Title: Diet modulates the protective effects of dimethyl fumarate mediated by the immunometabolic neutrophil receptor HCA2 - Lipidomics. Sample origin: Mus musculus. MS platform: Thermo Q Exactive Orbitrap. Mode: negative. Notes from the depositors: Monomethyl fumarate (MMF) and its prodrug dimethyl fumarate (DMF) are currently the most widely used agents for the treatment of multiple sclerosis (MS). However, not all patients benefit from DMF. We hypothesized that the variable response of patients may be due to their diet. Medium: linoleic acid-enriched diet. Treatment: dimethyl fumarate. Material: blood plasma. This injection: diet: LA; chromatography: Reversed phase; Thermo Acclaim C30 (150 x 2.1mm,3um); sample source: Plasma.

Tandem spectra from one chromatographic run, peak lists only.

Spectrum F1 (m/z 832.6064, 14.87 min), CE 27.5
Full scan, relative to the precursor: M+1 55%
58.0542/48
91.9719/99
91.9771/157
162.9874/53
168.0438/60
281.2485/999
283.2628/382
403.4908/55
686.7300/68
772.6354/153

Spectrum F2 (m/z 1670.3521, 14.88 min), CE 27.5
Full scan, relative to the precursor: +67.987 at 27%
168.0442/133
797.6554/999
798.6586/800

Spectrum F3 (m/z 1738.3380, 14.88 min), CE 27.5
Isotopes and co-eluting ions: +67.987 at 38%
168.0437/75
405.0975/25
440.7672/24
584.5677/27
782.7010/30
797.5001/30
797.6543/999
797.8051/38
798.6597/553

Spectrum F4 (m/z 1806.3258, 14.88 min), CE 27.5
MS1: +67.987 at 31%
136.3099/43
171.3884/52
173.8771/58
224.2020/60
266.6658/59
272.1975/61
305.9278/70
502.3710/68
797.6574/999
798.6573/531
847.3298/103

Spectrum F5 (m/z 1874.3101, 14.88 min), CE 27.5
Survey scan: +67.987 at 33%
169.1694/250
174.4368/293
203.4199/280
226.4621/334
457.1895/349
523.5455/428
797.6583/999
798.6554/753
1110.3666/535
1422.7158/498

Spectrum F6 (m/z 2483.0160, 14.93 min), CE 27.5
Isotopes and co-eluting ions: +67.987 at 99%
190.8316/21
262.2230/30
304.6766/28
312.7317/24
322.0887/24
506.9373/60
797.6559/999
797.8044/40
798.6578/253
851.9261/34
863.3661/31
1343.8572/40
2370.1899/39
2372.2502/37

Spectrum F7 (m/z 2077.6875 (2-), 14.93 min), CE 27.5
385.0308/77
517.4266/80
600.9977/87
623.9493/88
797.6554/999
798.6631/341
3632.9055/116
3782.3777/129

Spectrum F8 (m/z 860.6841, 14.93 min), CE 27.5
78.9594/53
88.9673/22
91.9749/28
168.0441/166
169.0479/35
170.0485/31
224.0695/21
281.2492/35
283.2643/353
309.2800/999
508.3408/40
798.6555/24
799.6587/42
800.6653/442

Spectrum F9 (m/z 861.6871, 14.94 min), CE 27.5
78.9594/29
91.9729/47
91.9791/30
168.0443/116
169.0476/31
281.2487/37
283.2643/339
284.2681/200
309.2800/999
310.2835/739
342.3400/20
508.3436/40
509.3459/23
799.6649/23
800.6559/41
801.6587/228

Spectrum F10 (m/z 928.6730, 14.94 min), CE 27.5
86.9009/43
91.9738/173
112.9872/999
113.9900/58
114.9915/68
140.1191/51
273.2150/50
277.2066/55
694.0030/60
741.1550/50

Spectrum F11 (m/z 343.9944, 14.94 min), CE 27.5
51.0442/204
53.9599/179
54.9713/186
91.9771/999
130.0117/231
137.9498/235
244.7492/231
256.0152/347
285.6849/277
300.0049/542

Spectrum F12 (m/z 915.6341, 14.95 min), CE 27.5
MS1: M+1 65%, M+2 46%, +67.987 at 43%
91.9735/530
102.9581/999
441.0086/147
531.3575/155
564.4866/148
756.0552/131
797.6525/295

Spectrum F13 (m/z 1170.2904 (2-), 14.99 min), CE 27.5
168.0424/506
175.8391/459
289.1924/567
439.9466/667
445.7634/639
728.5306/710
1418.6354/863
1736.0172/944
2143.4065/999

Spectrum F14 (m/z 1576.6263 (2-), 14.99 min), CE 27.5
218.9119/68
306.0848/170
358.8317/72
398.0323/78
510.9960/85
613.9142/85
616.7531/81
713.0601/89
797.6555/999
798.6610/278
928.2501/93
1482.9083/399
1483.9061/261
1942.0959/97
2076.3882/107
2260.4185/107

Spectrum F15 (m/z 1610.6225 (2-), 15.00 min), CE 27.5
221.8584/196
268.3803/233
281.2491/291
306.0828/286
511.2665/267
557.4024/313
631.9904/299
730.5818/480
797.6563/977
844.0983/285
1482.9124/930
1483.9114/999
2206.4856/395

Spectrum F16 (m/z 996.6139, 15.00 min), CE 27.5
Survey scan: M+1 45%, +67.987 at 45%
80.1153/96
91.9759/456
112.9873/999
176.0052/99
288.9852/94

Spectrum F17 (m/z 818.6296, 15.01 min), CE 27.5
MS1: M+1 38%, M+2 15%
67.8979/160
91.9749/668
179.1797/178
209.9095/206
217.2038/205
253.2188/345
281.2482/999
296.1220/196

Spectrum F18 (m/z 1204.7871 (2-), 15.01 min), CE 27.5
209.5630/517
274.1802/671
409.6630/679
437.3722/742
485.9856/738
513.5421/729
790.9773/926
909.4466/936
1168.6469/999

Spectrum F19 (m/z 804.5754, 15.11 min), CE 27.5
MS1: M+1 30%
91.9729/312
91.9787/332
125.8916/142
140.0206/165
166.0289/152
255.2340/497
277.9226/142
281.2482/999

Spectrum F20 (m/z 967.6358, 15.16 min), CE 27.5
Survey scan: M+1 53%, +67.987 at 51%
91.9714/36
91.9777/71
112.9872/999
168.0437/23
180.9742/31
233.7615/21
397.9350/21
494.9473/20
699.5692/20
771.6412/210

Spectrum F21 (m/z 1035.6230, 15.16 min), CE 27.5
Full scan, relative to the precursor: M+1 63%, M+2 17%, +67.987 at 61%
88.9550/23
91.9746/123
92.9081/25
108.1485/25
112.9872/999
119.1240/23
132.8549/29
134.0827/24
180.9742/109
275.2419/32
329.7336/28
385.3091/28
552.0180/35
771.6519/37
771.8243/32
866.5475/29
938.0239/34

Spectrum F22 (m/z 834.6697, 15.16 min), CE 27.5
78.9595/30
91.9742/58
168.0441/117
169.0470/23
255.2332/38
283.2644/999
311.2960/26
508.3424/38
773.6431/34
774.6496/321

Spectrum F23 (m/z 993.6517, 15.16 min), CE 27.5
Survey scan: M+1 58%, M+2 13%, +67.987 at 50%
83.0507/36
91.9759/163
112.9872/999
180.1273/48
191.9008/45
272.2571/46
294.0573/45
379.7367/51
385.7443/50
437.1032/52
797.6570/139

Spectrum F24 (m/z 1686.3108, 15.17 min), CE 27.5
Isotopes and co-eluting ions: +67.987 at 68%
121.6255/195
235.7270/334
249.5238/338
491.4069/381
771.6409/999
1107.1987/485

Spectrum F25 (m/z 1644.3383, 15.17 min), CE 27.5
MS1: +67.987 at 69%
122.3476/96
129.6508/114
133.6700/99
139.7944/104
168.0435/174
179.0529/148
204.2039/136
212.1331/124
325.1169/182
341.6319/175
361.0473/164
771.6439/778
772.6436/612
797.6510/999
798.6555/696
893.7103/190
899.2872/182

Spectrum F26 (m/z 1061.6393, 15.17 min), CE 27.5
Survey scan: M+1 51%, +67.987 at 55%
91.9724/184
91.9783/126
112.9872/999
121.9771/75
204.8117/78
358.6826/79

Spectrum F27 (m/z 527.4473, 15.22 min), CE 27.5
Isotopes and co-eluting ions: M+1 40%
58.6078/47
91.9740/32
455.7491/9
527.4473/999

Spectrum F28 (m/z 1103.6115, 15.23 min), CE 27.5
91.9738/206
112.9872/442
166.8138/32
180.9744/86
220.1476/92
221.1552/584
222.1589/110
236.1059/999
237.1098/158
273.8414/27
293.1758/240
294.1799/62
407.2046/30
586.2750/33
873.2397/35
1013.5760/32
1070.9913/36

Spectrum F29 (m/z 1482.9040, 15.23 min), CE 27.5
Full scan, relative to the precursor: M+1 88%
259.0558/348
266.1960/349
306.0843/792
475.9232/420
641.2835/424
904.5558/473
980.4362/418
1056.5532/413
1161.5426/542
1482.8966/999

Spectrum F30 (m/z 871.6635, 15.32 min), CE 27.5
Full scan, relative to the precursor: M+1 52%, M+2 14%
61.9883/999
91.9750/61
168.0444/22

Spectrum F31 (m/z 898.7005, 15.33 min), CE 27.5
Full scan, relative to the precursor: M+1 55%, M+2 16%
89.0251/999
91.9746/94
646.6052/21

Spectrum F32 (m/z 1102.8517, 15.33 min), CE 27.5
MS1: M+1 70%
91.9777/180
92.0159/47
156.1267/50
220.1474/78
221.1553/643
236.1057/999
293.1768/280
573.8467/58
1058.8230/60

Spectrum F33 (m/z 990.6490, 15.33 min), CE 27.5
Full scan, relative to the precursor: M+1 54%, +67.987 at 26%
91.9729/370
91.9791/231
112.9870/999
120.8997/108
239.8866/114
427.7881/117
585.6467/136
793.5668/132
931.8617/116

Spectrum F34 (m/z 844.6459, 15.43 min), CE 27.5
91.9751/474
279.2329/999
390.8254/130
417.2811/132
546.6918/118
791.9418/134

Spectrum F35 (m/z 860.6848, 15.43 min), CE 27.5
71.0139/21
78.9595/35
89.0251/80
91.9721/29
91.9781/44
101.0257/26
119.0362/41
168.0444/130
224.0713/21
281.2489/999
283.2642/112
309.2799/354
311.2954/334
408.3822/29
755.2432/20
800.6628/161

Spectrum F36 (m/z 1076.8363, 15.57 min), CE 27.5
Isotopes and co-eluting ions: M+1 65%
91.9746/349
112.9869/307
221.1556/918
234.8550/164
236.1062/999
293.1760/442
336.8541/165
443.2688/186

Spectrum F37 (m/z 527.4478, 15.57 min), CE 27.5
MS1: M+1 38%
91.9752/13
257.1544/5
527.4472/999

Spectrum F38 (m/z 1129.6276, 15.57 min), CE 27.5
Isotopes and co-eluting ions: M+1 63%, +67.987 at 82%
91.9723/180
91.9785/227
112.9872/999
180.9742/217
215.0667/62
239.9750/71
248.9611/162
290.0234/68
578.3230/73
684.5839/83
1021.6822/83
1072.3243/99
1075.6022/106

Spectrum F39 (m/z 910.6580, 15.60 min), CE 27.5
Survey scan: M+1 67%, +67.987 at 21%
91.9757/394
104.9478/168
275.9915/233
303.2323/999
339.3278/586
357.3834/204
569.5861/228
744.7209/265
850.7562/236

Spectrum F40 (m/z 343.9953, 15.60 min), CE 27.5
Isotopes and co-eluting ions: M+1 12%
91.9720/803
91.9784/999
256.0154/290
300.0060/588
302.9816/298

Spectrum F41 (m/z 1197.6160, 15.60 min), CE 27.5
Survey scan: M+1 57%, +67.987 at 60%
91.9751/405
107.0131/92
112.9869/999
116.0656/93
180.9751/165
248.9604/113
851.3094/117
926.3738/110
1060.7563/127

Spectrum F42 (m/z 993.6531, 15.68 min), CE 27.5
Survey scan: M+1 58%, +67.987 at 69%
71.3234/55
91.9748/492
112.9871/999
451.5605/65
797.6561/207

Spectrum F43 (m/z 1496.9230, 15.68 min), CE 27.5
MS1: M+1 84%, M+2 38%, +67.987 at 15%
197.1571/110
306.0840/679
384.6704/121
386.1228/131
604.8542/112
662.6544/160
1028.6404/149
1189.8386/244
1496.9143/999

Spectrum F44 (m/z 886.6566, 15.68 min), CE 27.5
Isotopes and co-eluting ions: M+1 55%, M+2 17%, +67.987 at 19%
63.8969/98
91.9737/455
91.9799/169
120.0651/93
242.8495/108
254.8729/113
279.2328/999
307.2660/129
335.2971/185
339.3264/206
437.5376/131
508.0932/123

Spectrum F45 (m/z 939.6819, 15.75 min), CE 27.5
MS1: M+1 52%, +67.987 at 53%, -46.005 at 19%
77.0219/103
91.9780/320
112.9872/999
117.9065/113
234.2780/119
283.9506/131
811.6735/210

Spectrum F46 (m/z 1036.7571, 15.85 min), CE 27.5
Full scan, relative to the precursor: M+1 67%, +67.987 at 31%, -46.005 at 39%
89.0252/319
91.9715/343
91.9776/999
112.9869/253
119.0367/218
161.0470/324
179.0575/282
355.6777/234
478.1929/248
499.8285/244
518.6931/213
572.7415/227
843.2704/227

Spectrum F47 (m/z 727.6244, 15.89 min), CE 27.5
53.0779/127
61.9884/999
91.9719/311
91.9775/554
120.9816/162
146.1394/135
162.9368/206
168.1270/166
257.8148/163
508.8468/210
721.4780/193

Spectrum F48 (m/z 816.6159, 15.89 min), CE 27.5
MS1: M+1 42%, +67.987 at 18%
91.9711/63
91.9764/184
98.1352/41
281.2486/999
712.5865/54

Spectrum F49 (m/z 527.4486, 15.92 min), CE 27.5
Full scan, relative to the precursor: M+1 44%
70.0563/41
78.0031/43
86.0330/43
91.9735/143
91.9787/62
150.8148/49
340.0217/61
527.4462/999

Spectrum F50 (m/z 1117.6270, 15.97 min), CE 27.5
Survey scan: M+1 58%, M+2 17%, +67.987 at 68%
91.9753/146
112.9872/999
138.8304/29
152.0270/33
180.9741/168
225.2413/34
248.9608/145
504.2477/38

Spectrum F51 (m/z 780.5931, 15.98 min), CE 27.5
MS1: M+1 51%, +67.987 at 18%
64.0488/23
74.9584/25
91.9774/88
152.8202/29
277.2156/28
305.2490/999
356.9773/33
470.6765/28
474.3369/42
492.3461/97
500.5168/26

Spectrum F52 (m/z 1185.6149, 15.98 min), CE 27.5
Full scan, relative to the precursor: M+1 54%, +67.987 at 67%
83.8722/38
91.9769/236
112.9869/999
180.9743/155
248.9610/193
745.8091/46
792.2684/53

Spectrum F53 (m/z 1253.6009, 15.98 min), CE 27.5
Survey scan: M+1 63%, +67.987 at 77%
91.9723/236
91.9783/158
112.9871/999
180.9736/313
248.9606/466
958.5759/107
985.0528/94
1184.5808/95

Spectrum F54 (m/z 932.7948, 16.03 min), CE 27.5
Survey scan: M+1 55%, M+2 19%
91.9737/718
186.9411/183
221.1563/525
236.1069/999
277.7283/191
293.1756/235
388.2838/215
667.7892/204

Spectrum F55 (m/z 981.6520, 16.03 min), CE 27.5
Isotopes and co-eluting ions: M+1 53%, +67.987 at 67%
91.9746/59
112.9872/999
168.0446/31
180.9750/31
785.6526/176

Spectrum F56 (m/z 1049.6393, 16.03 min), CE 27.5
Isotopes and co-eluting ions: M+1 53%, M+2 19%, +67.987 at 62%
91.9771/75
112.9870/999
180.9739/80
785.6537/49

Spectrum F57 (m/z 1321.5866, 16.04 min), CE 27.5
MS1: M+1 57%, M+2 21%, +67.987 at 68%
91.9763/936
112.9872/999
140.0594/198
149.0403/187
180.9745/492
248.9613/733
316.9486/248
554.6584/235
646.3970/226
779.8361/247
1318.6125/256

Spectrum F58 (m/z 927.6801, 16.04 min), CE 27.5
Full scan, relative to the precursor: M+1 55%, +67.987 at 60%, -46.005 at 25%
91.9723/297
91.9784/519
95.1036/159
112.9872/370
127.0026/999
160.9527/155
320.0240/214
478.6630/189
785.6439/274

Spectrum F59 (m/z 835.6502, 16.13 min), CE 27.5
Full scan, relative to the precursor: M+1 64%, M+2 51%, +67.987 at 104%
91.9751/687
168.0442/301
277.0277/161
785.6558/999

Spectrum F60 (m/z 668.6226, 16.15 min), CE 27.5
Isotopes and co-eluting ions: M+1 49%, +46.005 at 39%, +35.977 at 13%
91.9720/325
91.9777/252
103.0631/153
152.8605/176
177.8839/165
202.8237/181
267.2356/212
270.9760/160
369.3373/504
412.3776/247
500.6534/173
527.2553/176
668.6221/999

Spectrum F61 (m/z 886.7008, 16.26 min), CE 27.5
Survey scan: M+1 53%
73.0191/40
78.0072/42
89.0251/999
91.9767/220
158.9821/51
278.8864/55
279.2313/53
394.1964/48
482.7675/53
492.0130/48
778.7505/53

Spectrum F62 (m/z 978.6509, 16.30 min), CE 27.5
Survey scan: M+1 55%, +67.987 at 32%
91.9776/485
112.9871/999
347.1041/158
426.9063/172
645.6071/166

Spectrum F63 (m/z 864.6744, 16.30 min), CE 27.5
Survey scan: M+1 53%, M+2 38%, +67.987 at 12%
89.0253/268
91.9748/999
101.0257/348
134.0588/259
198.0821/213
479.7357/243

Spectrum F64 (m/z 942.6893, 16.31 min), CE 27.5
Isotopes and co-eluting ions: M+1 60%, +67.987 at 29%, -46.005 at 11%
91.9728/93
91.9784/93
112.9871/999
290.8167/55
642.5824/67
648.6376/70

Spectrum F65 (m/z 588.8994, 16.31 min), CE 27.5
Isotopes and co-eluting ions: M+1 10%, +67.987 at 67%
51.9249/162
58.0774/188
87.0785/250
91.9727/370
91.9777/461
112.9870/999
132.8412/229
180.9741/302
248.9608/242
289.2145/237
383.2792/278
564.7900/250

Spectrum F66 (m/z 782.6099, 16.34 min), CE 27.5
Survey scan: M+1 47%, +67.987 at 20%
81.0706/26
91.9717/56
91.9780/78
176.1281/22
190.8170/24
224.2755/20
228.1062/27
281.2488/88
305.2489/999
335.2955/38
404.2035/26
476.3526/36
494.3621/101
698.6182/26
752.9204/28

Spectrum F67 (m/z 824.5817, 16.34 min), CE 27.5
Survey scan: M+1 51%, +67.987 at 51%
91.9750/206
94.9198/37
159.1514/37
265.2385/45
281.2485/999
435.6568/42
492.3458/89
598.3058/50
609.4673/42
756.5956/92

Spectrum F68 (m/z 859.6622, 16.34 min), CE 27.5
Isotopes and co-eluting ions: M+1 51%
61.9883/999
91.9745/104
168.0450/123
346.8095/31
799.6732/185
804.4798/38

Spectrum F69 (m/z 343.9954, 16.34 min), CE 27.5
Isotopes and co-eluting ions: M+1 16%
91.9753/355
131.9309/184
190.9260/207
227.9846/208
228.9767/199
256.0151/480
300.0045/999
343.9951/511

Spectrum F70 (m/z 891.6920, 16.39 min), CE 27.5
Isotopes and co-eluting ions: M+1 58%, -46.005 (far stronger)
66.9268/215
84.9921/193
91.9738/999
135.9588/219
140.9947/211
326.2450/252
353.7710/309

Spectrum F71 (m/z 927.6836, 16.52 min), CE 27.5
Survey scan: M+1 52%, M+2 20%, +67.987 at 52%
91.9736/273
110.1384/61
111.9804/68
112.9872/999
143.0143/68
290.7274/68
516.7747/67
799.6733/152

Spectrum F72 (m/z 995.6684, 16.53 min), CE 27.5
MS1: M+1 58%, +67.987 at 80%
91.0942/110
91.9757/597
101.8879/91
112.9871/999
163.9391/113
251.7209/112
504.6535/122

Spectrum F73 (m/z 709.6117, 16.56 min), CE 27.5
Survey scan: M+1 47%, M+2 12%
61.9882/999
91.9742/199
91.9795/54
111.9618/44
140.1150/47
500.9667/45
516.7275/48

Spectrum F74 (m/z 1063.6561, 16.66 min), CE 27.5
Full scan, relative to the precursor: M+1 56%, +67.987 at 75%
91.9749/176
112.9872/999
180.9746/125
345.9152/39
390.2719/36
422.5034/49
799.6739/45
811.8650/37
